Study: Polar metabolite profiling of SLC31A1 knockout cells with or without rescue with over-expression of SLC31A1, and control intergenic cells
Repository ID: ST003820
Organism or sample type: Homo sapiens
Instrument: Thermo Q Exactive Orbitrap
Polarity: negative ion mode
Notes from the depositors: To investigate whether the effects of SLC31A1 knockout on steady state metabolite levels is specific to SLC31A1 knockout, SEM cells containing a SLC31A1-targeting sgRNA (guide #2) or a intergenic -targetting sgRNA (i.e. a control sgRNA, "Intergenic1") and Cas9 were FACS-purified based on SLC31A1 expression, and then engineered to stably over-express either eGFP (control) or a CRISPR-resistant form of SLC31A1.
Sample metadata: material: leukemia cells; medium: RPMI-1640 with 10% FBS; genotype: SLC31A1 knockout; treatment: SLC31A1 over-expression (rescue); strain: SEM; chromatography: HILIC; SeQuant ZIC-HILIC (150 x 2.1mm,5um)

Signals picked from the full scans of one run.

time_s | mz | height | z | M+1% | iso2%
218 | 448.919 | 2.0e6 | - | - | -
218 | 216.933 | 1.4e6 | - | - | -
218 | 137.036 | 1.3e6 | - | - | -
218 | 522.854 | 1.2e6 | - | - | -
218 | 106.736 | 1.2e6 | - | - | -
218 | 275.013 | 9.7e5 | - | - | -
218 | 155.976 | 6.0e5 | - | - | -
218 | 102.056 | 5.9e5 | - | - | -
218 | 370.930 | 5.2e5 | - | - | -
218 | 124.003 | 5.0e5 | - | - | -
218 | 340.963 | 3.5e5 | - | - | -
219 | 229.954 | 2.0e6 | - | - | -
219 | 855.884 | 1.4e6 | 1 | 80 | -
219 | 184.970 | 1.0e6 | - | - | -
219 | 105.022 | 8.8e5 | - | - | -
219 | 258.977 | 5.4e5 | - | - | -
221 | 340.953 | 3.3e6 | - | - | -
221 | 430.928 | 3.1e6 | 1 | 16 | -
221 | 383.951 | 2.6e6 | - | - | -
221 | 87.045 | 1.3e6 | - | - | -
221 | 293.953 | 7.0e5 | - | - | -
221 | 296.956 | 4.5e5 | - | - | -
223 | 426.914 | 3.2e6 | - | - | -
223 | 123.009 | 2.9e6 | - | - | -
223 | 261.959 | 2.7e6 | - | - | -
223 | 170.958 | 1.4e6 | - | - | -
223 | 308.960 | 1.1e6 | - | - | -
223 | 426.703 | 7.0e5 | - | - | -
224 | 142.963 | 3.4e6 | - | - | -
224 | 339.961 | 3.4e6 | - | - | -
224 | 128.964 | 3.4e6 | - | - | -
224 | 824.908 | 3.3e6 | - | - | -
224 | 156.966 | 2.8e6 | - | - | -
224 | 138.968 | 2.6e6 | - | - | -
224 | 430.940 | 1.9e6 | - | - | -
224 | 127.976 | 1.7e6 | - | - | -
224 | 618.955 | 1.6e6 | - | - | -
224 | 813.924 | 1.6e6 | - | - | -
224 | 139.963 | 1.4e6 | - | - | -
224 | 414.920 | 1.4e6 | - | - | -
224 | 169.008 | 1.1e6 | - | - | -
224 | 152.983 | 1.1e6 | - | - | -
224 | 94.996 | 1.0e6 | - | - | -
224 | 417.951 | 6.3e5 | - | - | -
225 | 395.000 | 3.4e6 | - | - | -
225 | 335.947 | 5.2e5 | - | - | -
226 | 185.960 | 3.1e6 | - | - | -
226 | 384.943 | 2.5e6 | - | - | -
226 | 129.019 | 1.3e6 | - | - | -
226 | 395.179 | 1.2e6 | - | - | -
226 | 291.949 | 1.1e6 | - | - | -
226 | 233.981 | 1.1e6 | - | - | -
226 | 432.921 | 9.2e5 | - | - | -
227 | 394.893 | 7.9e5 | - | - | -
227 | 136.004 | 4.2e6 | - | - | -
227 | 230.947 | 3.8e6 | - | - | -
227 | 844.891 | 1.9e6 | - | - | -
227 | 155.963 | 1.5e6 | - | - | -
229 | 123.009 | 2.9e6 | - | - | -
229 | 134.007 | 2.4e6 | - | - | -
230 | 494.891 | 1.0e6 | - | - | -
231 | 153.988 | 2.3e6 | - | - | -
231 | 154.993 | 1.9e6 | - | - | -
231 | 112.987 | 1.9e6 | - | - | -
231 | 138.002 | 1.7e6 | - | - | -
231 | 198.002 | 1.4e6 | - | - | -
231 | 257.935 | 1.2e6 | - | - | -
231 | 108.995 | 1.0e6 | - | - | -
231 | 395.045 | 9.8e5 | - | - | -
232 | 395.995 | 1.1e6 | - | - | -
232 | 258.004 | 2.0e6 | - | - | -
232 | 212.984 | 1.4e6 | - | - | -
232 | 305.978 | 9.0e5 | - | - | -
234 | 154.995 | 3.3e6 | - | - | -
234 | 168.984 | 2.0e6 | - | - | -
234 | 106.041 | 1.6e6 | - | - | -
234 | 87.996 | 1.6e6 | - | - | -
234 | 262.983 | 1.5e6 | - | - | -
234 | 243.985 | 1.2e6 | - | - | -
234 | 302.966 | 1.2e6 | - | - | -
235 | 348.012 | 2.3e6 | - | - | -
235 | 256.974 | 2.1e6 | - | - | -
235 | 310.977 | 1.4e6 | - | - | -
235 | 290.957 | 9.6e5 | - | - | -
237 | 123.986 | 3.8e6 | - | - | -
237 | 156.001 | 2.8e6 | - | - | -
237 | 395.015 | 2.1e6 | - | - | -
237 | 200.013 | 1.5e6 | - | - | -
237 | 343.967 | 1.3e6 | - | - | -
238 | 529.965 | 1.8e6 | - | - | -
239 | 154.995 | 3.8e6 | - | - | -
239 | 82.996 | 3.2e6 | - | - | -
239 | 197.480 | 3.1e6 | - | - | -
239 | 258.094 | 2.8e6 | - | - | -
239 | 395.180 | 2.6e6 | - | - | -
239 | 112.987 | 2.4e6 | - | - | -
239 | 259.970 | 2.3e6 | - | - | -
239 | 395.941 | 2.3e6 | - | - | -
239 | 394.908 | 1.6e6 | - | - | -
239 | 78.906 | 1.2e6 | - | - | -
